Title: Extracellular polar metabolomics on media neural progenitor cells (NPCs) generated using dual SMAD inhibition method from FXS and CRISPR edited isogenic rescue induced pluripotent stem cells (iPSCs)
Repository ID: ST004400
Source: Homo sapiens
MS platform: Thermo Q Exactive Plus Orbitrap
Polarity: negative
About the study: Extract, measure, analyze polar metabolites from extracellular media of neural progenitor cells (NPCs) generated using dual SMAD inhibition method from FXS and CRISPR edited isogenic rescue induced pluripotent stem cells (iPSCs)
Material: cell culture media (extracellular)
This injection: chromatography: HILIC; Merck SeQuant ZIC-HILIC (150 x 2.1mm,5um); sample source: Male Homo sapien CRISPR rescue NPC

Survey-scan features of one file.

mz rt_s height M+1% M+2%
76.969 744 5.9e6 - -
94.979 748 2.6e7 - -
76.969 748 6.1e6 - -
319.064 751 2.1e6 11 7
145.097 752 1.4e7 7 -
94.979 755 2.5e7 - -
134.046 755 6.8e6 - -
154.946 764 7.4e6 - -
94.979 765 2.5e7 - -
76.969 765 6.0e6 - -
154.946 771 7.7e6 - -
94.979 773 2.4e7 - -
172.957 773 2.0e7 - -
161.045 774 4.5e6 - -
134.046 778 7.1e6 - -
369.198 780 9.2e5 12 1
173.103 781 1.8e7 7 -
131.081 784 5.0e6 - -
94.979 791 2.3e7 - -
154.946 796 7.7e6 - -
76.969 797 5.6e6 - -
134.046 798 6.8e6 - -
94.979 803 2.2e7 - -
76.969 807 5.2e6 - -
112.936 811 1.7e6 - -
154.946 813 6.3e6 - -
94.979 816 2.3e7 - -
76.969 817 5.5e6 - -
94.979 824 2.3e7 - -
161.045 829 4.6e6 - -
76.969 830 5.3e6 - -
134.046 832 7.2e6 - -
106.040 835 5.3e6 - -
94.979 836 2.3e7 - -
76.969 840 5.0e6 - -
94.992 840 7.8e5 - -
76.969 846 5.1e6 - -
94.992 849 7.8e5 - -
154.946 852 6.0e6 - -
134.046 853 7.6e6 - -
76.969 855 5.1e6 - -
154.946 861 5.8e6 - -
76.969 866 5.0e6 - -
94.979 868 2.3e7 - -
134.046 869 7.3e6 - -
154.946 869 5.8e6 - -
134.046 875 7.0e6 - -
154.946 878 5.8e6 - -
76.969 878 4.8e6 - -
94.992 879 8.6e5 - -
134.046 881 7.5e6 - -
161.045 882 4.8e6 - -
106.040 884 5.2e6 - -
134.046 892 7.5e6 - -
154.946 892 5.7e6 - -
161.045 894 4.6e6 - -
125.023 894 1.8e6 - -
94.979 895 2.1e7 - -
154.946 898 5.4e6 - -
94.992 900 1.0e6 - -
76.969 903 4.8e6 - -
154.946 904 5.1e6 - -
94.979 906 2.1e7 - -
154.946 908 4.9e6 - -
94.992 920 1.1e6 - -
134.046 921 7.6e6 - -
125.023 921 1.7e6 - -
94.979 923 2.0e7 - -
76.969 923 4.8e6 - -
134.046 930 7.6e6 - -
94.979 932 1.9e7 - -
154.946 932 4.4e6 - -
94.992 936 1.2e6 - -
134.046 937 7.6e6 - -
161.045 937 4.8e6 - -
76.969 943 4.4e6 - -
94.979 945 2.0e7 - -
134.046 952 7.6e6 - -
154.946 952 4.4e6 - -
94.992 952 1.4e6 - -
94.979 955 1.9e7 - -
154.946 961 4.3e6 - -
484.880 962 1.6e6 - -
76.969 963 4.2e6 - -
407.902 963 1.0e6 - -
94.979 966 1.9e7 - -
76.969 971 4.3e6 - -
76.969 975 4.1e6 - -
94.979 979 1.9e7 - -
134.046 981 7.2e6 - -
154.946 981 4.2e6 - -
